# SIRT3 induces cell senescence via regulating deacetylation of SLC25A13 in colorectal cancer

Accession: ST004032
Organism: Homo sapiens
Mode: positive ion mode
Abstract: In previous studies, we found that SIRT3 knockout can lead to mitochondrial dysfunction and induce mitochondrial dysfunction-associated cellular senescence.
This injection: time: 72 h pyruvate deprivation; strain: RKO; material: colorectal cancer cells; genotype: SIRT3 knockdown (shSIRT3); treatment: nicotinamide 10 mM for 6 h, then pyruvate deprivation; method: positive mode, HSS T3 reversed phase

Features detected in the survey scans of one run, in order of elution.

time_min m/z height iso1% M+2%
13.65 138.479 3.7e5 - -
13.65 98.016 3.7e5 - -
13.67 299.911 1.1e6 - -
13.67 174.953 1.1e6 - -
13.67 114.964 7.3e5 - -
13.67 154.995 7.0e5 - -
13.67 243.037 3.2e5 - -
13.68 184.002 4.9e5 - -
13.68 171.034 3.4e5 - -
13.68 131.929 2.9e5 - -
13.70 241.001 1.3e6 - -
13.70 276.895 5.6e5 - -
13.70 138.495 3.7e5 - -
13.70 275.887 3.0e5 - -
13.71 199.974 3.8e6 - -
13.71 294.861 3.9e5 - -
13.73 147.091 4.0e6 - -
13.73 80.050 2.5e6 - -
13.73 170.980 7.3e5 - -
13.73 225.028 3.7e5 - -
13.74 108.068 3.4e5 - -
13.76 110.017 6.8e5 - -
13.77 227.982 1.8e6 - -
13.77 214.003 3.0e5 - -
13.81 283.909 2.5e6 - -
13.81 258.885 2.1e6 11 -
13.81 280.914 2.0e6 - -
13.81 241.882 1.6e6 - -
13.81 354.839 1.5e6 18 -
13.81 115.964 1.3e6 - -
13.81 254.914 9.0e5 - -
13.81 353.831 8.8e5 - -
13.81 281.912 6.0e5 - -
13.81 325.936 4.5e5 - -
13.81 271.917 4.2e5 - -
13.81 425.760 4.0e5 - -
13.81 295.940 3.6e5 - -
13.83 284.908 1.6e6 - -
13.83 100.076 1.2e6 - -
13.83 266.937 8.6e5 - -
